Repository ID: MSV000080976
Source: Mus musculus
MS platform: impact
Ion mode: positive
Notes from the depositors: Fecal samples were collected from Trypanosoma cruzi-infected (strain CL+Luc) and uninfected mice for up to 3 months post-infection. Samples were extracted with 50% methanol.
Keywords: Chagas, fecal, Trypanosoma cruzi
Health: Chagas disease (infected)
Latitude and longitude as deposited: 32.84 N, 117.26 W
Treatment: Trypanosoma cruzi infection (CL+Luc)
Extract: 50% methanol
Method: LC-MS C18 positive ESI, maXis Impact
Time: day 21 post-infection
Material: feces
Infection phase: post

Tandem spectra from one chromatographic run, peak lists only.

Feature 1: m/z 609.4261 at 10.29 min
447.296 100
389.253 92
505.336 71
438.293 68
380.250 61
117.096 58
563.379 54
467.309 52
496.332 49
409.269 47

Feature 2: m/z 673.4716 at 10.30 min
671.690 100
447.298 70
117.096 69
671.944 68
175.136 68
505.337 68
671.440 66
438.294 65
621.423 60
409.269 59

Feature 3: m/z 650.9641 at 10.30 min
649.427 100
648.434 41
648.766 23
438.293 20
648.097 19
621.422 12
175.137 12
447.295 12
409.267 11
555.363 11

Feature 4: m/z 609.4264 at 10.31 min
389.253 100
447.296 92
505.337 92
563.374 67
117.096 50
438.288 50
467.311 46
409.271 44
380.247 39
313.202 38

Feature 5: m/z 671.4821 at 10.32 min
447.293 100
505.334 87
117.096 80
389.252 76
621.415 62
175.138 62
669.435 56
668.449 48
563.374 43
521.326 43

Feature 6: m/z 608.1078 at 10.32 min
447.295 100
505.337 72
389.251 67
563.377 65
467.314 47
496.334 47
117.097 46
409.272 46
438.292 42
604.664 42

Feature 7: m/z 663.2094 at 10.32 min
663.200 100
660.688 18
660.433 14
660.931 13
438.287 11
447.294 10
389.254 10
380.253 9
496.330 8
661.187 8

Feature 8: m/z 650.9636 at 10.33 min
649.429 100
648.435 38
117.096 33
447.297 31
438.288 28
175.136 27
648.098 26
648.771 26
496.332 22
409.268 21

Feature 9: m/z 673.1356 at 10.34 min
389.253 100
447.292 98
117.096 72
505.338 70
621.421 62
409.271 61
175.137 60
446.289 58
563.375 58
380.249 52

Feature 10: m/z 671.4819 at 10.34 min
447.293 100
505.336 81
175.138 70
669.433 70
621.425 68
563.374 68
117.096 62
380.246 59
438.290 58
637.415 57

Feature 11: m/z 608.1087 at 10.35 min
447.294 100
389.252 79
563.377 69
505.341 64
438.294 55
409.270 51
380.247 39
496.334 34
467.312 34
175.139 34

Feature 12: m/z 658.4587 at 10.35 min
447.295 100
409.269 69
117.097 66
389.255 65
505.335 64
621.421 63
99.086 56
175.137 56
453.295 54
467.312 51

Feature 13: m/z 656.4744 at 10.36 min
447.291 100
117.097 94
652.941 94
653.447 84
621.420 83
389.253 75
505.334 73
175.138 65
157.128 63
651.433 61

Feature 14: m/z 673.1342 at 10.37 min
673.124 100
447.296 8
389.252 6
505.335 5
438.291 5
417.267 4
117.096 4
563.378 4
475.313 4
621.424 4

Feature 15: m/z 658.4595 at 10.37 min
447.294 100
505.337 71
389.251 70
409.268 63
467.311 61
621.418 60
117.096 57
563.378 55
477.302 54
496.330 52

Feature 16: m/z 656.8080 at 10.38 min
117.096 100
389.252 94
447.293 93
409.271 75
563.377 73
621.416 71
505.336 66
453.295 58
424.274 58
419.264 56

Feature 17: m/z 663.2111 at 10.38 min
660.934 100
117.095 73
660.688 71
525.350 70
467.306 66
438.290 64
447.294 64
380.249 57
409.268 57
496.331 54

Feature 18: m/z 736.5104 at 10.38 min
117.096 100
175.135 96
733.495 85
505.338 81
732.998 80
621.420 72
563.375 69
447.296 68
541.350 66
483.307 63

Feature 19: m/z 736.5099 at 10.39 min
447.296 100
563.376 83
175.137 78
117.096 74
389.254 73
732.747 69
454.287 66
409.268 65
505.332 62
512.332 61

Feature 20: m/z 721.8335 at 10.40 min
117.096 100
447.295 94
389.251 88
490.313 86
504.323 84
438.293 82
438.794 78
525.353 78
431.279 71
621.423 67

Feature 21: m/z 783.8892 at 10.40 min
467.312 100
438.290 98
496.332 82
525.353 81
780.527 73
409.270 72
380.249 71
175.137 67
505.335 66
737.507 61

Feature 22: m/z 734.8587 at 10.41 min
732.494 100
731.485 93
731.152 93
732.744 74
117.096 69
731.827 66
732.998 44
621.419 42
447.295 40
563.375 37

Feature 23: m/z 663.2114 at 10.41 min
496.330 100
438.288 95
117.095 95
660.935 86
659.787 86
621.415 84
409.266 84
389.251 82
467.312 82
380.247 82

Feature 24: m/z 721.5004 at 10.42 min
447.293 100
117.097 98
133.091 75
389.255 75
467.309 73
438.291 73
621.417 73
175.138 72
115.080 67
233.180 67

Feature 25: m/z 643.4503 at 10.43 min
641.185 100
641.438 77
640.934 73
641.688 43
641.940 25
447.295 16
640.411 16
621.416 14
431.286 11
175.137 10

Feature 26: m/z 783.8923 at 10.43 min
467.310 100
496.332 83
438.291 75
409.269 68
117.096 56
525.356 55
679.460 52
447.295 48
554.370 48
737.501 46

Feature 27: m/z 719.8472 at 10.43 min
716.479 100
716.811 81
717.149 46
716.140 42
175.137 37
447.294 34
117.096 33
505.333 26
717.485 26
389.253 26

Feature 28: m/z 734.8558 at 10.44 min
731.492 100
732.493 71
731.154 69
732.746 64
117.096 55
732.993 54
505.331 47
731.826 46
175.136 44
447.294 44

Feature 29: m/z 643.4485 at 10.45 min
641.185 100
641.436 74
640.934 58
641.688 32
641.940 19
117.096 18
389.254 14
447.295 14
640.412 13
505.338 13

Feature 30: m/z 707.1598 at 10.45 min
175.138 100
117.096 99
447.295 87
563.377 81
233.179 80
679.461 78
439.281 78
505.337 71
409.269 65
157.127 64

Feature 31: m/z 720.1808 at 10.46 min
716.812 100
716.477 91
717.148 63
117.095 54
175.137 54
447.294 45
99.085 34
621.417 33
496.330 33
505.338 32

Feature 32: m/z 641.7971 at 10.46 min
117.096 100
447.292 100
389.254 88
563.377 84
431.281 74
175.136 71
467.311 69
460.303 65
438.289 65
638.670 63

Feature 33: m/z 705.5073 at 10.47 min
117.096 100
175.137 85
702.471 82
447.295 61
505.332 60
702.134 59
157.126 56
679.461 56
621.418 55
497.320 54

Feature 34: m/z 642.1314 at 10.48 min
447.297 100
505.335 99
117.096 96
621.419 87
563.376 62
489.325 61
409.269 61
640.416 60
607.406 60
402.260 59

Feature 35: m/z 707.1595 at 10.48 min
117.096 100
447.294 90
389.251 80
439.280 80
563.378 79
526.341 77
505.336 77
467.314 75
175.137 73
621.420 73

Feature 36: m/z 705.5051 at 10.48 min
702.138 100
117.096 90
175.136 85
702.471 70
679.465 63
505.338 57
447.294 57
681.444 55
497.323 55
389.253 51

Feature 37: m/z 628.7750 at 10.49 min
621.419 100
447.294 99
438.290 80
409.270 79
563.380 77
505.336 75
389.254 73
117.096 68
496.333 57
467.312 50

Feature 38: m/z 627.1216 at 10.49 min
447.294 100
389.253 84
621.418 74
505.338 68
563.379 64
409.268 56
117.095 56
438.290 52
380.247 44
467.310 43

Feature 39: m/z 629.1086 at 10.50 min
447.294 100
389.255 72
621.419 68
438.289 65
563.379 59
409.271 58
505.336 58
117.097 47
380.249 45
467.313 43

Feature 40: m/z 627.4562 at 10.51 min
621.422 100
505.337 98
447.295 90
389.254 89
563.378 79
409.270 59
438.289 55
467.314 54
380.248 53
117.096 51

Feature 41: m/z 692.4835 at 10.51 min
688.968 100
689.218 80
689.467 46
563.376 30
117.096 30
447.293 29
505.338 28
504.330 25
389.251 24
175.137 23

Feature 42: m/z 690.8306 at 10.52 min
688.716 100
688.963 90
688.465 73
689.219 49
117.095 19
447.295 16
389.251 15
446.290 15
687.458 15
621.418 15

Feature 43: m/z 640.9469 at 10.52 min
117.096 100
505.334 89
433.279 76
389.253 74
467.310 74
447.296 73
621.416 70
563.377 66
638.671 66
409.270 64

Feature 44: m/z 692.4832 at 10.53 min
688.965 100
689.217 68
505.334 52
689.465 42
117.096 41
679.456 35
475.309 33
688.718 33
447.293 32
621.422 30

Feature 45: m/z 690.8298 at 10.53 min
688.717 100
688.967 77
688.467 60
689.219 48
117.096 17
447.295 14
679.463 14
621.415 13
505.337 13
563.380 12

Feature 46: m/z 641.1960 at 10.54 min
389.252 100
447.293 91
117.095 83
563.378 81
438.289 78
175.137 76
505.335 74
496.334 71
621.421 69
433.281 65

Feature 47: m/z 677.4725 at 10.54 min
675.449 100
675.195 72
674.946 50
424.275 47
438.291 44
447.294 41
482.318 40
175.138 40
389.253 39
419.265 38

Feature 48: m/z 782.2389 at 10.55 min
467.313 100
496.333 76
438.292 74
525.354 70
447.294 63
117.097 60
554.376 58
563.377 56
409.271 56
505.336 53

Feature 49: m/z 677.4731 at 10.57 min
447.295 100
117.097 93
675.196 85
438.292 81
675.446 78
409.270 72
389.254 71
621.417 71
505.334 68
496.332 65

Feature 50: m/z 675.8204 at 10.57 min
447.294 100
673.461 83
505.336 77
175.135 76
419.263 71
563.375 69
117.096 68
673.707 67
482.316 63
395.255 62

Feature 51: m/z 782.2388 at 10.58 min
438.292 100
467.312 100
496.332 90
621.421 77
679.461 76
409.271 73
737.502 73
525.354 69
389.255 63
505.337 62

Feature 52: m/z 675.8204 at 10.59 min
389.254 100
175.138 93
117.096 92
447.294 84
453.296 82
505.336 82
621.420 78
467.313 74
563.380 73
424.275 72

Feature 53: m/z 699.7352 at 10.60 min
699.725 100
677.461 58
677.796 50
678.129 39
678.459 18
438.292 14
117.096 13
409.268 11
447.288 11
175.138 11

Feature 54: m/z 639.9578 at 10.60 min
637.423 100
117.095 93
409.268 82
638.421 76
417.267 68
389.250 68
504.330 67
638.174 67
563.378 66
438.791 65

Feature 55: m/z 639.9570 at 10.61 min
638.424 100
446.290 85
409.270 81
525.352 80
637.423 75
637.186 74
496.337 70
447.291 67
638.169 66
460.302 64

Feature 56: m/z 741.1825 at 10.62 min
447.294 100
699.728 90
699.970 89
737.507 85
432.271 72
621.421 72
721.486 71
117.097 70
186.128 67
389.252 65

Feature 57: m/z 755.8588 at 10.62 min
117.096 100
175.137 59
447.292 58
541.349 46
711.451 46
505.332 44
711.964 42
157.127 41
425.268 40
679.456 39

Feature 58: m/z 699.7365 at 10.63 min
677.796 100
677.463 85
678.128 63
678.468 28
447.291 22
554.372 18
438.290 17
175.137 17
525.355 17
389.251 15

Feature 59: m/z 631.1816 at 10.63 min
629.097 100
628.763 97
629.433 57
628.085 4
628.412 4
447.295 2

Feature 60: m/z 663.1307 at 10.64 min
505.337 100
447.295 95
460.305 94
563.380 92
433.277 90
409.271 86
621.419 85
489.321 84
389.254 81
607.404 78
